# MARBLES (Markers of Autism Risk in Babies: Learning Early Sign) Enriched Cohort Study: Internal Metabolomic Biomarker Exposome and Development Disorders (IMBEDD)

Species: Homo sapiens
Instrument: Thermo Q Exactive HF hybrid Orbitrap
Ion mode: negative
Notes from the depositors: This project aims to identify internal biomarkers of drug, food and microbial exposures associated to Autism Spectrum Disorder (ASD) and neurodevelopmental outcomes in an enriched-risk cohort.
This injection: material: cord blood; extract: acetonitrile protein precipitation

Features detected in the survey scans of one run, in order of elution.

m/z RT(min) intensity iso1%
580.288 3.26 6.6e4 -
600.332 3.26 3.2e4 45
502.271 3.26 2.6e4 -
479.338 3.26 2.2e4 -
117.210 3.27 1.6e5 -
587.320 3.27 6.7e4 -
524.498 3.27 4.2e4 -
463.767 3.27 2.4e4 -
592.267 3.27 2.3e5 30
526.315 3.27 2.1e5 28
275.202 3.27 1.8e5 -
608.241 3.27 7.1e4 32
463.289 3.27 4.9e4 32
435.083 3.27 3.7e4 -
1049.567 3.28 3.5e4 -
321.208 3.28 2.8e4 -
117.230 3.28 8.3e4 -
117.188 3.28 7.3e4 -
524.062 3.28 3.6e4 49
582.238 3.28 2.8e4 23
527.287 3.29 5.6e4 -
117.166 3.29 3.7e4 -
524.505 3.29 3.6e4 41
660.255 3.29 2.3e4 -
556.327 3.29 8.1e4 30
524.055 3.29 4.8e4 -
500.069 3.29 4.8e4 35
228.970 3.30 4.4e4 -
214.094 3.30 2.8e4 -
562.317 3.30 4.3e5 33
568.267 3.30 2.6e5 28
117.230 3.30 9.3e4 -
584.241 3.30 8.1e4 25
576.332 3.30 7.8e4 -
1001.569 3.30 7.3e4 37
500.487 3.30 5.9e4 35
500.075 3.30 5.8e4 29
977.568 3.30 4.7e4 37
1025.568 3.30 4.5e4 63
864.581 3.30 3.4e4 -
341.270 3.30 2.8e4 -
259.192 3.30 2.7e4 -
234.158 3.30 2.6e4 -
118.041 3.30 2.3e4 -
652.229 3.30 2.3e4 -
105.019 3.30 6.3e5 -
157.124 3.30 1.7e5 -
636.255 3.30 3.3e4 -
558.238 3.30 3.1e4 -
231.052 3.30 2.8e4 -
117.209 3.31 2.6e5 -
117.188 3.31 8.2e4 -
225.062 3.31 6.0e4 -
500.481 3.31 5.2e4 -
544.266 3.31 1.3e5 22
141.986 3.31 1.1e5 -
323.260 3.31 5.1e4 15
117.209 3.32 1.8e5 -
117.230 3.32 1.0e5 -
142.983 3.32 9.3e4 -
560.241 3.32 4.2e4 -
124.041 3.32 2.8e4 -
117.189 3.33 7.9e4 -
117.168 3.33 3.2e4 -
878.596 3.33 3.1e4 -
117.190 3.34 5.2e4 -
405.287 3.34 3.4e4 -
142.020 3.34 3.2e4 -
639.155 3.34 2.8e4 -
479.287 3.34 2.4e4 -
299.260 3.34 2.2e5 -
827.567 3.34 2.1e5 -
804.581 3.34 1.9e5 -
577.376 3.34 1.8e5 43
213.186 3.34 8.4e4 -
292.087 3.34 3.5e4 -
577.335 3.34 2.6e4 -
117.210 3.34 1.9e5 -
505.336 3.34 6.0e4 38
468.833 3.34 2.9e4 -
828.581 3.35 1.9e5 -
803.568 3.35 1.8e5 -
745.553 3.35 8.3e4 -
224.062 3.35 5.9e4 -
400.253 3.35 3.2e4 -
551.360 3.35 2.4e4 -
854.596 3.35 1.5e5 -
389.255 3.35 8.1e4 -
300.263 3.35 4.8e4 -
464.279 3.35 3.9e4 -
378.248 3.35 3.5e4 -
842.596 3.35 2.7e4 -
806.586 3.35 2.6e4 -
774.589 3.35 2.5e4 -
812.585 3.35 2.4e4 -
403.271 3.35 2.4e4 -
354.248 3.36 1.5e5 22
117.212 3.37 1.6e5 -
117.234 3.37 4.1e4 -
514.294 3.37 2.4e4 -
